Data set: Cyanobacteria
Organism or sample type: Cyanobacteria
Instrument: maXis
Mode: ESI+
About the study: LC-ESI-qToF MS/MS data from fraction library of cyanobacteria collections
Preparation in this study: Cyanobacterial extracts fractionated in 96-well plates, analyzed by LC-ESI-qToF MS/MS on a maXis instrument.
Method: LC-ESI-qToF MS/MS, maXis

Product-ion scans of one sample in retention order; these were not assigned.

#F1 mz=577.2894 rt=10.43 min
mz  rel_int
549.2830  999
503.2422  946
550.2801  483
504.2464  407
301.1732  378
476.2262  357
421.2388  302
489.2145  275
521.2556  267
420.2377  264
575.3743  252
522.2502  246
477.2537  243
475.2448  240
226.9482  185
492.2448  152
541.3594  152
187.9624  146
422.2357  146
410.1638  144
109.0965  138
206.1603  138
424.2579  138
556.7586  138
419.1815  135
575.4291  135
461.1872  132
487.2340  132

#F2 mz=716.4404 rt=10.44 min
mz  rel_int
226.9526  999
462.2223  843
460.2232  572
432.2216  422
714.5486  411
430.9091  383
713.4355  366
265.9580  350
714.3681  344
667.2469  305
581.9496  300
657.3153  300
149.0603  294
312.2550  294
417.2755  294
713.3520  289
158.9562  283
566.8842  283
227.2038  278
377.1876  272
444.8635  272
480.5412  272
199.0969  266
441.2857  266
442.2523  266
443.2445  266
693.0957  266
185.0183  261

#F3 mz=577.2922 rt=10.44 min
mz  rel_int
549.2819  999
503.2425  666
550.2862  480
421.2375  360
551.2885  320
575.3685  266
476.2236  250
477.2169  218
505.2439  209
423.2366  191
489.2255  153
475.2505  151
461.1994  135
422.2397  133
173.0807  128
380.1000  124
460.2249  124
521.2573  124
544.8274  122
239.8585  119
379.0647  119
476.3271  119
488.2537  119
236.1310  117
442.8801  113
226.9579  110
451.6563  110
574.3585  110

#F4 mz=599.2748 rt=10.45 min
mz  rel_int
596.3793  999
226.9461  605
597.3976  520
362.9376  462
571.2228  421
499.2043  384
483.1853  347
158.9628  331
220.9356  279
155.0632  268
498.2082  268
331.1879  258
136.1041  247
497.1971  247
258.8123  242
484.1774  242
430.9082  236
572.2381  236
563.8380  231
503.2957  226
343.1897  221
397.1154  221
163.9304  216
563.8711  216
597.3118  210
435.1444  205
443.2949  205
558.3503  205

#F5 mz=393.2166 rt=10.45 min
mz  rel_int
391.1899  999
315.8987  633
257.0893  566
217.1387  544
158.9696  533
149.0238  477
284.3262  466
227.1198  444
309.9872  444
266.2884  433
390.2087  422
390.2559  400
226.9488  267

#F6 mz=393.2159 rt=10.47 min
mz  rel_int
226.9510  999
158.9566  809
390.2534  797
391.1496  738
354.4373  583
230.1019  535
48.9787  523
351.3564  488
331.1369  476
106.0779  464
151.0276  464
167.0333  464

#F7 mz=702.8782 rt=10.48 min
mz  rel_int
226.9483  999
430.9108  699
158.9604  603
498.8980  599
362.9218  387
634.8987  267
566.8851  261
697.1356  203
589.3514  196
167.1028  174
692.8750  174
563.8281  168
357.1478  158
432.9173  151
430.9525  148
579.3018  145
167.1362  142
700.6136  142
623.2277  139
94.8606  135
549.2866  135
515.3465  132
590.3683  132
114.0871  129
156.9799  129
270.9750  129
305.0795  129
427.1268  129

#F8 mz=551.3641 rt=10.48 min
mz  rel_int
509.3101  999
435.2163  406
510.3173  362
481.2685  257
524.3050  231
507.2728  215
436.2147  204
495.2769  180
407.2181  173
494.2616  173
523.2974  162
477.2611  160
421.2296  143
364.2086  138
508.2772  136
511.3189  136
430.9071  125
534.2816  123
171.0650  121
468.3029  121
314.1709  119
464.2600  116
250.0502  114
447.2297  114
451.2499  114
389.1868  112
187.0623  105
333.1755  103

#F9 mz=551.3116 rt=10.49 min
mz  rel_int
523.2999  999
509.3107  900
510.3153  413
450.2367  406
524.3098  324
421.2330  273
407.2128  232
435.2191  224
477.2548  220
522.2923  194
421.1965  181
481.2589  143
525.3133  137
511.3245  135
422.2401  133
451.2346  133
508.2823  133
549.3441  114
466.2395  112
447.2158  110
449.2305  110
521.2833  105
422.2067  100
223.0081  97
508.3345  97
298.1354  95
494.2772  94
393.2050  92

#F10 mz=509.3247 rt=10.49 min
mz  rel_int
507.3195  999
463.3763  260
507.8128  157
464.3720  154
235.0585  149
243.9413  149
505.4588  144
151.0765  137
297.1808  122
156.0660  110
302.1870  110
441.3032  110
319.2857  108
213.8195  103
123.1176  100
269.9636  100
507.2308  100
442.3354  98
506.5288  98
123.0955  95
304.9648  95
217.1854  93
258.8665  93
265.9562  93
139.0712  91
230.0385  91
318.7892  91
493.5440  91

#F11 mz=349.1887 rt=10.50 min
mz  rel_int
347.1630  999
160.1376  515
318.1736  484
347.1259  333

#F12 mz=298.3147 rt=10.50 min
mz  rel_int
184.8844  999
228.9500  835
199.0743  790
229.0434  716
161.0179  701
283.1660  701
196.9681  596
296.1592  596
296.2860  596
272.8063  567
186.2167  537
254.9491  522

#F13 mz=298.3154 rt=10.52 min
mz  rel_int
184.8846  999
296.2240  410
142.9256  401
175.1156  384
258.2677  376
258.9142  376
159.9637  350
266.9565  350
139.9973  342
239.1496  333
258.8310  333
235.8828  316
185.8798  299

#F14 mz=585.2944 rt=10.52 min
mz  rel_int
158.9584  999
309.1251  884
583.3320  730
381.9641  704
449.1590  691
540.2414  691
461.1628  679
226.9555  666
202.0930  640
583.2961  628
365.1736  615
220.0987  602
560.2979  602
511.2065  576
249.1254  564
329.0789  564
371.2307  564
447.0271  564
447.1155  564
538.2319  551
185.8880  538
284.8393  538
285.1317  538
299.2702  538
514.7993  538
159.0814  525
519.3523  525
554.3822  525

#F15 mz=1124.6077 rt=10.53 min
mz  rel_int
563.2988  999
564.3016  399
562.2887  114
565.3024  97
561.2791  34
566.3081  22

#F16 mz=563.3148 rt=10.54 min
mz  rel_int
535.2715  999
535.2995  748
435.2527  737
447.2167  651
461.2321  531
536.2756  312
507.2743  297
536.3012  292
534.2623  284
433.2000  277
434.2421  242
448.2189  218
462.2357  211
436.2554  209
517.2578  173
434.2060  125
548.2771  103
518.2589  93
561.2828  93
448.2517  87
489.2611  78
419.2198  77
508.2776  71
520.2767  61

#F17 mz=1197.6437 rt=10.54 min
mz  rel_int
563.3001  999
635.3194  702
564.3015  521
636.3224  365
637.3253  107
565.3073  77
585.2830  58
566.3237  54
362.9289  46
562.2866  44
561.2794  44
634.3137  41
226.9530  38
864.7623  26
635.4269  25
586.2852  25
634.8788  25
635.1307  25
638.9033  25
498.8976  22
158.9664  21
1110.7798  20
565.4088  20
590.4459  20
638.3311  20
403.9271  19
565.7922  19
284.9746  19

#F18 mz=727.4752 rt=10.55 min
mz  rel_int
563.2971  999
564.3071  613
658.2994  580
585.2811  475
589.4398  398
586.2805  373
679.2853  268
657.3035  240
658.3915  219
523.8359  215
611.4250  195
344.3082  191
535.2539  191
673.4520  191
686.4548  191
129.9865  187
362.9272  183
657.3678  175
704.9786  175
230.9243  171
296.1941  171
191.1765  166
517.2578  166
680.2783  166
724.6885  166
198.7883  162
307.2219  162
563.0024  162

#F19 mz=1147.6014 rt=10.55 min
mz  rel_int
585.2821  999
586.2834  478
587.2883  133
226.9493  79
563.2891  65
588.2955  48
320.8531  34
564.3126  31
658.3013  29
430.9153  28
589.4424  27
922.7875  27
657.3051  26
583.8868  25
508.1661  24
305.2714  23
659.3281  23
994.1918  22
562.4454  22
617.3055  22
1145.3391  22
265.9600  21
362.9294  21
605.9023  21
216.9278  21
403.9151  21
562.2913  21
587.4078  21

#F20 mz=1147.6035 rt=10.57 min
mz  rel_int
585.2843  999
586.2858  527
587.2919  182
563.3030  71
658.3402  41
362.9245  40
588.2806  34
430.9141  32
456.8469  32
586.6246  30
158.9596  28
651.2558  27
1097.5116  27
460.7563  25
616.2704  25
515.8979  24
599.8831  24
586.5571  23
226.9511  23
641.2377  23
559.4029  22
583.8656  22
183.1319  22
273.2093  22
362.8715  22
585.2034  22
586.2149  22
586.4077  22

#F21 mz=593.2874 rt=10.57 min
mz  rel_int
503.2452  999
549.2873  594
504.2503  475
421.2373  234
591.4477  217
488.2112  188
550.2943  171
405.1980  160
477.2018  160
521.2877  160
420.2289  156
566.2900  150
590.4450  139
522.2928  130
173.0776  124
532.3915  124
493.2627  121
524.8319  119
505.2321  117
175.9556  113
391.2103  113
449.2787  113
158.9622  111
473.2032  111
591.3749  108
462.2528  106
475.2359  106
507.2895  106

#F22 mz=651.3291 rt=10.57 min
mz  rel_int
585.2858  999
586.2854  367
578.2917  300
579.2922  200
607.2631  138
587.2873  110
478.2244  103
463.2132  102
504.2413  92
649.4460  91
649.3170  88
624.2957  86
477.2187  81
152.0282  76
615.2431  73
158.9622  65
479.2567  65
585.4586  65
534.2945  62
561.2922  61
649.5148  60
357.7711  58
608.3215  58
551.2603  57
562.2820  57
581.2980  57
557.2443  56
184.8949  55

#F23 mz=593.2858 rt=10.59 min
mz  rel_int
503.2455  999
549.2828  434
504.2438  421
184.8874  219
505.2415  182
456.8383  174
226.9519  164
420.2334  156
521.2906  156
565.2815  152
461.2405  148
477.2514  148
566.2876  144
252.8732  138
519.2454  130
537.2642  130
590.4334  124
457.8446  107
550.3826  107
421.2278  105
488.2093  105
209.1207  103
361.2220  103
506.2301  101
426.2541  99
452.2166  99
492.2236  99
119.0842  97

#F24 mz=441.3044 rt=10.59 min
mz  rel_int
438.2383  999
439.2290  566
335.0260  556
308.8827  518
269.1061  490
343.1586  481
275.1039  462
325.0682  424
377.2943  424
199.0981  415
438.4791  415
341.1883  405
419.2197  405
126.9710  386
245.0634  386
366.3795  368
315.1552  358
362.3341  358
226.9531  349
371.1711  349
273.0614  339
363.3421  330
439.3005  330
438.5179  311
301.1696  302
438.1908  245

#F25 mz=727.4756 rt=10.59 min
mz  rel_int
727.4660  999
563.3098  291
725.4316  183
657.3201  145
226.9484  144
658.3149  133
362.9209  118
585.2851  111
158.9627  105
497.2579  105
685.4527  105
589.4409  98
301.1763  93
724.4297  93
252.8704  91
287.1541  91
587.2902  91
658.4323  91
266.9620  87
695.5178  87
634.8782  85
687.0403  85
209.1092  82
430.9184  80
725.1317  80
171.0662  74
232.0519  74
489.6534  74

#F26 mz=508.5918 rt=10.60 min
mz  rel_int
441.2986  999
442.2899  432
461.3889  365
243.1231  359
142.0596  341
438.1583  317
478.2738  311
252.1777  304
464.5237  298
505.3313  298
188.0667  286
284.3314  286
443.3102  286
242.2704  280
378.3040  280
200.0964  268
442.8787  262
421.2107  256
282.3172  250
437.2297  250
463.3019  250
256.2906  244
469.3147  244
226.9565  238
257.2537  238
463.2591  238
256.2551  231
506.5641  231

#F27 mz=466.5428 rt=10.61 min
mz  rel_int
463.7827  999
464.3004  514
463.3019  502
265.9678  421
243.1293  380
275.1671  368
226.9503  356
350.8107  356
397.7567  345
427.2783  333
441.0042  321
425.2918  316
464.7903  310
294.9466  298
402.8098  280
283.1880  275
227.9499  269
464.4464  263
228.2234  257
306.8363  257
420.3288  257
144.1715  245
369.1544  239
435.4669  239
242.2870  234
305.1616  228
421.4109  228
271.1539  222

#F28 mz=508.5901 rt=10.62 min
mz  rel_int
441.2966  999
226.9566  385
306.8976  371
371.1657  367
381.1935  335
437.2326  330
359.9619  302
465.2189  266
227.1332  252
466.2282  238
164.9063  234
327.2032  225
270.3189  216
324.1395  216
242.2797  211
276.1584  211
375.2109  211
257.2505  206
438.1666  202
257.1292  197
341.1632  197
368.0233  197
236.9865  193
244.0083  193
442.3028  193
443.3605  179
256.2523  174
252.8654  170

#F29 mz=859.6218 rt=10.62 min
mz  rel_int
441.2977  999
442.3010  292
226.9562  113
523.5972  84
443.3044  70
362.9209  68
743.5501  51
442.1837  50
586.2922  50
773.4337  50
318.8614  49
333.1670  48
517.2541  48
724.4725  48
216.9318  46
525.8494  46
233.1781  45
354.3948  45
466.5334  44
226.9863  42
456.8414  42
522.5950  42
678.4386  42
232.1217  41
301.1418  41
420.8227  41
550.5834  41
491.8889  40

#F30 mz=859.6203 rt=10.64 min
mz  rel_int
441.2957  999
442.2979  275
226.9485  104
243.9392  47
315.1578  45
314.1652  41
443.3056  38
158.9730  37
362.9151  37
494.5750  34
566.8971  32
329.1963  31
593.4010  31
857.5200  29
486.8154  29
439.2855  28
444.3069  26
789.0804  26
260.8858  25
293.2392  25
507.5841  25
220.1648  25
438.5070  25
795.5399  25
419.3366  24
316.1595  24
444.9825  24
469.9129  24

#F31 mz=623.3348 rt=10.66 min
mz  rel_int
621.3024  999
491.1556  782
620.2058  502
577.2773  497
621.2051  391
550.2792  370
578.2841  327
449.2214  298
561.2927  281
621.4285  281
158.9735  264
478.2351  251
579.2948  251
213.0168  247
492.1526  242
476.2115  238
521.2455  230
258.2870  225
430.9066  221
549.2777  217
373.1506  213
408.2419  213
287.1619  208
475.2367  208
524.3036  208
493.2542  200
496.1627  200
184.9097  191

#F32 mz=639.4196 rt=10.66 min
mz  rel_int
569.3084  999
637.3157  812
608.3315  554
636.3213  503
570.3084  490
226.9483  477
502.9466  445
636.4060  438
233.8149  419
567.9751  387
105.0329  380
562.2904  368
602.8654  354
171.0935  329
607.3501  309
637.4533  303
620.0264  296
362.9293  284
553.3237  284
241.1854  277
571.3003  277
265.9560  264
321.2373  264
441.2957  264
533.2557  264
352.8612  258
504.9155  258
246.1126  251

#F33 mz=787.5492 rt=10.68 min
mz  rel_int
226.9500  999
158.9620  518
785.4915  462
320.8579  450
653.1110  382
339.1525  357
123.0998  351
401.9323  308
643.2301  302
252.8697  296
431.9138  296
607.4139  296
181.9473  290
256.9804  290
365.1329  290
359.8721  284
562.3729  284
566.9841  277
683.4190  271
447.3008  265
446.8589  259
753.5035  259
422.9492  253
439.8937  253
497.3648  253
585.2999  253
671.5712  253
175.9463  247

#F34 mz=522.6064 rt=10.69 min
mz  rel_int
270.3145  999
184.8877  832
520.5755  650
456.8306  496
320.8600  489
271.3254  419
457.8437  405
441.2935  398
463.2749  391
492.2646  370
228.2396  356
185.8882  349
386.0359  349
398.4524  349
388.8611  342
520.4844  342
282.2755  328
283.1791  328
389.2375  307
483.2711  307
406.8914  301
436.4441  294
517.2590  294
291.1555  287
386.8615  287
483.3717  287
341.1825  279
506.5340  279

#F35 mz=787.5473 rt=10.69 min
mz  rel_int
158.9633  999
226.9471  923
785.4884  532
366.1328  485
701.9464  345
241.9123  333
362.9270  327
690.4822  321
226.9785  298
252.8817  298
419.9134  292
219.1578  281
642.8163  275
289.2162  269
785.5732  269
145.9610  263
301.1716  263
431.9154  263
339.2515  257
242.9287  251
265.9689  251
270.9715  251
279.1875  251
378.9021  251
382.3377  251
430.9273  245
184.8967  240
702.8356  240

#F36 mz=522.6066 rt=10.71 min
mz  rel_int
520.5742  999
270.3059  611
184.8864  583
441.2997  551
442.2955  443
519.3220  443
519.3954  387
320.8585  359
108.0770  331
226.9483  317
252.8722  303
388.8469  289
519.7966  289
455.3082  266
505.3006  252
230.9053  243
459.1901  238
318.8665  233
216.9182  229
503.3098  229
455.2407  224
271.3229  219
433.3681  219
520.3935  219
520.1527  215
456.8358  210
485.2768  205
340.3593  201

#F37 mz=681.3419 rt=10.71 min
mz  rel_int
593.2745  999
594.2747  270
503.2484  200
678.4957  163
480.2560  143
575.2521  139
549.2833  132
465.2219  128
565.2798  118
595.2806  105
576.2690  104
439.2045  101
677.4865  97
226.9435  88
550.2816  85
270.9713  81
417.2825  81
548.2629  76
635.2802  73
221.1244  69
479.2348  69
545.9927  69
140.1386  67
424.4319  66
565.2552  66
197.9802  64
217.0443  64
442.3141  64

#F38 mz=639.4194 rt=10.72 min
mz  rel_int
636.3165  999
569.3109  603
564.3235  563
226.9475  496
562.2798  476
283.2588  449
637.3278  416
469.9274  389
635.3173  375
470.8684  362
401.9371  349
428.7194  335
535.3947  322
524.2941  315
301.1774  308
576.4397  308
362.8457  302
500.9040  302
275.1118  295
170.0900  288
336.9456  288
370.0503  288
437.8753  288
521.8270  282
514.2573  275
534.2505  275
636.6541  275
284.2664  268

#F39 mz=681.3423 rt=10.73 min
mz  rel_int
549.2828  999
226.9501  703
593.2697  703
158.9657  681
677.4036  492
678.4897  485
305.1936  471
420.2229  471
503.2384  464
679.3243  464
504.2572  420
265.1383  413
594.2629  406
524.8500  391
136.1083  384
172.0657  377
107.9637  369
635.8555  369
679.7756  369
677.4842  362
635.3042  348
453.2340  326
509.2503  319
613.3334  319
171.0594  311
401.9397  311
424.1161  311
531.2301  311

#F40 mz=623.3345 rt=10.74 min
mz  rel_int
549.2825  999
561.2892  373
577.2705  358
621.2987  332
620.4050  272
621.4080  272
461.2350  265
476.2206  265
421.2333  261
579.2724  253
549.2328  250
550.2755  239
568.3050  239
365.1960  227
339.1924  224
129.9918  220
226.9452  216
578.2845  216
251.1366  201
621.3933  201
216.9298  197
165.0070  194
297.3380  194
595.3077  190
306.8962  183
504.2591  183
310.3297  179
430.9163  175

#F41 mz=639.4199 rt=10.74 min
mz  rel_int
637.4716  999
265.9556  966
636.3255  790
569.3167  757
461.2291  735
505.1579  571
328.1514  560
460.2097  560
554.1286  560
635.3260  560
637.4177  560
570.3158  527
634.8622  516
301.2150  505
369.1815  505
215.0811  494
460.9102  494
637.3592  494
637.6234  494
441.2947  483
200.1055  472
225.1050  472
363.0806  472
127.1515  461
299.1081  461
364.9298  450
160.9746  439
283.2616  439

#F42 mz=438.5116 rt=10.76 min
mz  rel_int
301.1691  999
348.7682  656
432.3004  571
416.0602  523
236.9848  495
308.1707  485
232.8969  447
396.1398  438
361.3123  428
190.9174  419
220.9590  419
371.1678  409
423.2566  409
313.2296  400
393.2020  400
215.0290  390
244.1371  390
399.2715  390
436.4516  390
246.1752  381
242.2841  371
291.8625  371
302.1725  371
315.1563  371
322.8734  371
370.1887  371
405.8083  362
351.3340  352

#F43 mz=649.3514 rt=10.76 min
mz  rel_int
460.2181  999
589.3114  927
444.8730  867
591.3090  806
607.2856  794
647.3702  662
647.4866  638
473.2431  626
593.2709  626
608.2907  614
524.3997  602
532.1719  590
215.1370  577
505.2394  566
534.2424  566
611.4039  566
217.1032  554
462.2408  554
575.3045  541
378.8899  529
393.2099  529
405.3194  529
419.2125  517
441.2935  517
226.9467  506
311.9312  506
520.2422  506
592.3273  506

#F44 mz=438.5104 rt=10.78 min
mz  rel_int
301.1711  999
226.1165  367
272.8103  325
371.1559  325
434.3651  325
315.1615  319
391.7167  307
231.1241  296
389.0151  296
215.2522  284
227.1563  284
243.2927  284
250.9266  284
265.9667  278
129.9889  272
238.9167  272
303.9203  266
306.8929  266
365.8600  266
395.3729  266
320.8661  260
391.2638  260
368.0816  254
271.3199  242
350.6974  242
375.9832  242
400.8730  242
378.1940  237

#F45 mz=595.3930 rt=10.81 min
mz  rel_int
525.2834  999
252.8706  587
226.9495  534
388.8489  476
362.9309  395
456.8404  395
235.1414  372
492.3236  337
291.2380  319
338.2306  319
158.9597  308
178.0812  308
593.3128  308
492.2264  296
571.9208  296
203.1703  290
358.2666  290
514.2955  290
229.0800  285
593.4362  285
436.5037  279
476.9579  273
492.5444  267
133.0818  261
174.0722  261
358.7641  261
275.0931  256
227.1172  250

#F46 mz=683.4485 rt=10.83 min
mz  rel_int
613.3278  999
560.2789  644
481.2580  621
216.9250  610
681.4113  610
310.1770  599
391.1576  599
426.7044  566
380.9005  544
680.0178  544
563.3430  533
645.9006  522
654.4011  511
252.9643  500
294.9351  500
557.9235  488
344.8072  477
374.8765  477
462.8674  477
615.3592  477
674.5584  477
680.4954  477
480.2368  466
495.2739  466
634.6899  466
680.4591  466
265.9667  455
362.9307  455

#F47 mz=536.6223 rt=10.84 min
mz  rel_int
265.9587  999
129.9852  489
359.0471  353
158.9660  326
353.8053  320
270.3177  313
496.8165  306
202.9860  299
255.1183  292
401.8181  292
470.1927  292
523.3445  292
122.0954  286
453.7853  286
495.3315  286
525.3224  286
318.8671  279
197.9710  272
226.9455  272
318.7961  272
400.2079  272
169.9921  265
298.2772  265
336.9289  265
493.5524  265
221.9311  258
253.2176  258
337.1445  258

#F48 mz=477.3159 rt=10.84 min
mz  rel_int
459.2769  999
156.0863  930
158.1020  913
474.4596  895
159.1222  844
237.0070  844
452.9186  809
279.2884  792
474.6962  792
251.1820  775
296.8969  758
243.9389  741
309.1823  741
439.2361  741
474.2063  741
459.8919  723
187.9186  689
193.1908  689
198.9990  689
268.2926  689
439.3423  620
474.5054  620
271.0511  603
337.1535  603
270.9798  586
365.3195  586
475.3581  586
475.2791  500

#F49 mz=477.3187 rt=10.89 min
mz  rel_int
409.7733  999
459.2773  771
228.2617  756
441.7808  742
203.0261  728
127.1524  714
242.2883  714
474.2461  714
164.9161  699
310.1845  699
463.3221  671
117.0531  656
258.1381  642
266.1197  628
202.9325  599
256.3063  585
475.2218  571
475.3062  571
275.1597  528
475.1828  528
324.8736  514
474.3544  514
269.9419  500
278.2321  500
475.4117  443

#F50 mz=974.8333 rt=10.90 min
mz  rel_int
226.9501  999
430.9149  259
362.9261  209
158.9688  175
702.8667  171
634.8918  157
567.8997  155
227.9520  131
265.2253  121
339.0493  105
648.2837  103
239.1641  102
442.8205  102
566.8831  102
906.8265  102
265.9659  100
266.9721  97
433.4097  97
556.1743  97
839.8514  96
200.9543  94
294.9415  94
441.3079  92
837.7253  90
325.9519  88
155.0644  86
455.3216  86
568.8914  86

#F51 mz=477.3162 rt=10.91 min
mz  rel_int
477.3133  999
475.3218  698
301.1767  612
433.2937  537
270.9752  526
293.1756  526
376.2130  526
133.0849  505
270.3027  494
307.1932  494
433.3249  494
149.0263  473
226.9437  473
438.5129  473
187.1101  462
446.2910  462
242.2805  440
327.9854  430
366.9249  430
441.2678  430
475.1368  430
209.0375  419
362.3300  419
184.8897  408
235.1886  408
271.0690  408
413.2672  398
228.2657  387
